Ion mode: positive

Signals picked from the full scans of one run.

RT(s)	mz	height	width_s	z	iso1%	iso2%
858	703.549	4.3e1	5	-	-	-
858	466.426	5.9e1	13	-	-	-
858	476.416	4.3e1	6	-	-	-
858	487.362	4.2e1	10	-	-	-
858	153.954	3.6e1	13	-	-	-
859	438.386	9.9e1	7	-	-	-
859	182.964	8.0e1	5	-	-	-
860	424.372	6.6e1	9	-	-	-
860	243.884	5.0e1	4	-	-	-
860	465.394	5.0e1	3	-	-	-
860	440.423	4.3e1	4	-	-	-
860	584.470	3.8e1	5	-	-	-
861	466.434	5.7e1	6	-	-	-
862	614.481	1.3e2	15	-	-	-
862	443.332	5.6e1	17	-	-	-
862	377.321	3.9e1	9	-	-	-
862	182.962	9.2e1	25	-	-	-
862	408.360	6.3e1	6	-	-	-
862	422.375	4.7e1	6	-	-	-
862	439.398	4.2e1	14	-	-	-
863	453.417	3.8e1	10	-	-	-
863	556.443	3.6e1	8	-	-	-
863	464.424	6.3e1	24	-	-	-
863	498.398	5.2e1	17	1	42	-
864	366.316	5.9e1	10	-	-	-
864	450.408	5.2e1	4	-	-	-
864	571.466	4.8e1	8	-	-	-
866	571.475	5.2e1	5	-	-	-
866	468.384	4.8e1	4	-	-	-
866	661.233	4.4e1	7	-	-	-
866	584.468	3.9e1	3	-	-	-
866	490.433	3.7e1	5	-	-	-
866	143.960	8.2e1	46	-	-	-
866	512.411	4.7e1	9	-	-	-
867	452.408	1.0e2	31	-	-	-
867	401.286	3.9e1	5	-	-	-
867	494.463	3.7e1	9	-	-	-
867	482.408	1.0e2	19	-	-	-
867	465.394	4.3e1	3	-	-	-
868	476.424	5.7e1	21	-	-	-
868	659.515	4.5e1	4	-	-	-
868	335.280	4.3e1	12	-	-	-
868	380.331	3.8e1	3	-	-	-
868	492.446	3.7e1	9	-	-	-
868	703.541	3.6e1	14	-	-	-
868	141.984	7.4e1	17	-	-	-
868	571.458	4.2e1	7	-	-	-
869	438.391	9.8e1	10	-	-	-
869	480.446	4.9e1	16	-	-	-
869	453.411	4.6e1	3	-	-	-
869	422.372	4.4e1	4	-	-	-
869	115.963	3.6e1	9	-	-	-
869	427.386	5.2e1	3	-	-	-
869	512.407	4.5e1	4	-	-	-
869	485.384	4.2e1	8	-	-	-
869	436.387	4.1e1	4	-	-	-
869	367.191	3.5e1	5	-	-	-
870	496.426	6.5e1	14	-	-	-
870	572.457	5.9e1	4	-	-	-
870	466.438	7.0e1	3	-	-	-
870	615.481	5.0e1	6	-	-	-
870	366.320	4.5e1	9	-	-	-
871	656.277	7.9e1	14	-	-	-
871	466.428	7.8e1	14	-	-	-
871	223.989	7.2e1	56	-	-	-
871	450.403	5.6e1	8	-	-	-
871	703.531	3.7e1	5	-	-	-
872	475.412	4.8e1	15	-	-	-
872	396.338	4.6e1	8	-	-	-
872	462.410	3.8e1	7	-	-	-
872	453.784	3.7e1	5	-	-	-
872	427.381	4.5e1	12	-	-	-
874	440.358	6.2e1	8	-	-	-
874	243.882	5.9e1	7	-	-	-
874	475.404	4.4e1	12	-	-	-
874	512.414	4.3e1	3	-	-	-
874	584.475	4.3e1	7	-	-	-
875	658.510	9.5e1	27	-	-	-
875	284.910	6.6e1	29	-	-	-
875	542.430	5.1e1	15	-	-	-
875	490.437	4.9e1	7	-	-	-
875	600.462	3.8e1	4	-	-	-
875	616.469	3.6e1	11	-	-	-
875	149.956	3.8e1	5	-	-	-
875	419.342	3.5e1	7	-	-	-
875	628.493	3.5e1	6	-	-	-
876	702.541	6.4e1	6	-	-	-
876	352.318	3.8e1	13	-	-	-
876	367.187	4.1e1	4	-	-	-
877	186.980	7.5e1	37	-	-	-
877	548.511	3.8e1	4	-	-	-
877	445.328	3.8e1	6	-	-	-
877	439.395	3.5e1	7	-	-	-
877	504.450	4.3e1	12	-	-	-
878	452.416	8.6e1	6	-	-	-
878	487.362	4.1e1	4	-	-	-
878	491.438	3.7e1	9	-	-	-
878	483.405	3.5e1	4	-	-	-
878	498.404	6.3e1	4	-	-	-
878	476.416	5.7e1	5	-	-	-
